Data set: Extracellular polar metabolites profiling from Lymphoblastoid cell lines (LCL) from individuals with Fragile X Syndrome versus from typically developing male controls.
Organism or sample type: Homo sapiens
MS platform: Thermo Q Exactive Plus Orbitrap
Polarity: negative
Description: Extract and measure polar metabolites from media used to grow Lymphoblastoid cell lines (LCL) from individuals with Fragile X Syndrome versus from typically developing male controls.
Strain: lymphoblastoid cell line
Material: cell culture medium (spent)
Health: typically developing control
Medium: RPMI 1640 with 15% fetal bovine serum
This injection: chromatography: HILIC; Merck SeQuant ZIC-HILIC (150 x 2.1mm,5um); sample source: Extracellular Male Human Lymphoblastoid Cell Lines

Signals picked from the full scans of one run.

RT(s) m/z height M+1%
418 74.992 6.4e4 -
418 417.061 5.7e4 -
418 295.084 3.1e5 10
419 294.088 8.3e4 -
419 123.044 6.6e4 -
419 72.008 5.5e4 -
419 96.984 4.8e4 -
420 338.114 1.1e5 -
421 339.110 4.6e5 12
421 220.007 3.4e5 2
421 135.044 3.1e5 -
421 158.126 5.8e4 -
421 360.130 1.4e5 22
422 82.953 8.0e4 -
422 239.003 5.3e4 -
423 361.007 6.4e4 12
424 118.926 1.8e5 -
424 185.154 9.9e4 -
424 167.057 5.3e4 -
424 185.117 4.7e4 -
424 98.035 4.7e4 -
425 75.007 3.8e5 -
425 121.028 3.6e5 -
425 132.029 1.2e5 -
425 105.988 8.2e4 -
425 261.978 5.7e4 -
425 141.091 4.9e4 -
427 118.932 5.3e4 -
428 315.094 2.4e5 12
428 276.987 6.1e4 -
428 94.037 5.8e4 -
428 91.930 5.2e4 -
428 293.049 5.0e4 -
428 322.083 4.4e5 -
429 242.960 1.1e5 -
429 153.016 1.1e5 -
429 200.067 6.8e4 -
429 189.002 6.1e4 -
431 304.978 1.0e5 11
431 302.007 5.8e4 -
432 117.018 1.8e5 -
432 181.841 1.7e5 -
432 179.843 1.4e5 -
432 134.888 1.1e5 -
432 176.849 1.0e5 -
432 78.965 7.1e4 -
432 234.955 7.1e4 -
432 300.009 6.1e4 -
433 255.822 6.6e4 -
434 266.946 2.6e5 -
434 73.028 1.8e5 -
434 243.100 1.3e5 -
434 241.084 1.2e5 -
434 256.059 9.7e4 -
434 207.051 7.3e4 -
434 253.084 7.3e4 -
434 230.068 6.6e4 -
434 221.067 6.2e4 -
434 258.100 6.0e4 -
434 176.816 6.0e4 -
434 234.099 5.7e4 -
434 124.039 5.6e4 -
434 257.819 5.5e4 -
434 231.088 5.0e4 -
434 268.095 5.0e4 -
434 221.104 4.9e4 -
434 222.062 4.8e4 -
435 129.018 3.2e5 -
435 261.984 2.3e5 -
435 83.012 2.3e5 -
435 142.916 1.9e5 -
435 136.876 1.5e5 -
435 146.024 7.6e4 -
435 157.013 7.6e4 -
435 357.032 6.6e4 -
435 97.057 6.4e4 -
435 336.960 6.0e4 -
437 99.007 4.2e5 -
437 134.888 2.8e5 -
437 97.028 2.4e5 -
437 193.035 1.4e5 -
437 270.927 7.1e4 -
437 167.836 6.8e4 -
437 205.052 5.7e4 -
437 484.000 5.8e4 -
438 95.013 3.1e5 -
438 159.029 3.1e5 -
438 114.018 2.6e5 -
438 141.018 2.5e5 -
438 140.918 1.7e5 -
438 177.040 1.1e5 -
438 151.050 1.0e5 -
438 139.003 1.0e5 -
438 232.084 9.4e4 -
438 268.929 7.8e4 -
438 103.039 7.3e4 -
438 447.032 6.5e4 29
438 110.999 6.3e4 -
438 269.116 6.2e4 -
438 262.984 5.8e4 -
438 157.862 5.4e4 -
438 122.024 5.0e4 -
438 231.100 4.8e4 -
438 242.068 4.7e4 -
438 484.999 5.8e4 -
438 481.001 5.0e4 -
440 111.007 3.3e5 -
440 296.885 2.6e5 -
440 292.888 2.0e5 -
440 182.031 1.9e5 -
440 297.887 1.5e5 -
440 224.979 1.4e5 -
440 143.070 1.1e5 -
440 205.035 9.6e4 -
440 123.008 8.6e4 -
440 127.003 8.0e4 -
440 117.054 6.5e4 -
440 253.093 5.2e4 -
440 300.882 5.0e4 -
440 298.887 3.5e5 -
440 295.887 1.7e5 -
440 294.886 1.5e5 -
440 486.999 7.4e4 -
441 138.889 4.4e5 -
441 246.947 4.2e5 -
441 199.804 2.5e5 -
441 245.114 2.3e5 -
441 162.838 1.7e5 -
441 174.078 1.7e5 -
441 300.889 1.2e5 -
441 213.078 1.2e5 -
441 240.089 1.1e5 -
441 234.797 8.1e4 -
441 230.068 7.9e4 -
441 217.072 7.9e4 -
441 244.084 7.9e4 -
441 217.019 6.6e4 -
441 294.111 5.9e4 -
441 238.085 5.6e4 -
441 249.089 5.4e4 -
441 258.099 5.0e4 -
441 259.095 4.8e4 -
441 229.084 9.9e4 -
441 297.687 9.9e4 -
441 278.116 6.2e4 -
441 266.116 5.2e4 -
442 107.043 4.7e5 -
442 147.067 4.5e5 -
442 338.912 4.4e5 -
442 336.914 4.2e5 -
442 189.077 3.9e5 -
442 177.077 3.9e5 -
442 168.017 3.8e5 -
442 121.040 3.7e5 -
442 160.051 3.6e5 -
442 341.913 3.3e5 -
442 172.062 3.3e5 -
442 187.062 3.1e5 -
442 137.034 3.0e5 -
442 144.056 3.0e5 -
442 173.046 3.0e5 -
442 133.040 3.0e5 -
442 197.022 2.8e5 -
442 202.073 2.8e5 -
442 116.024 2.7e5 -
442 146.035 2.6e5 -
442 146.071 2.6e5 -
442 158.046 2.4e5 -
442 216.089 2.4e5 -
442 210.078 2.3e5 -
442 184.062 2.3e5 -
442 120.019 2.3e5 -
442 183.067 2.3e5 -
442 190.073 2.2e5 -
442 152.045 2.1e5 -
442 164.046 2.1e5 -
442 213.089 2.1e5 -
442 96.055 2.0e5 -
442 201.077 2.0e5 -
442 228.089 2.0e5 -
442 225.089 2.0e5 -
442 166.061 2.0e5 -
442 123.019 1.9e5 -
442 214.073 1.8e5 -
442 188.057 1.8e5 -
442 200.093 1.8e5 -
442 160.841 1.7e5 -
442 150.030 1.7e5 -
442 211.073 1.7e5 -
442 196.062 1.6e5 -
442 110.024 1.6e5 -
442 200.057 1.6e5 -
442 134.071 1.6e5 -
442 191.057 1.6e5 -
442 231.803 1.5e5 -
442 178.061 1.5e5 -
442 212.094 1.5e5 -
442 140.046 1.5e5 -
442 162.078 1.4e5 -
442 230.105 1.4e5 -
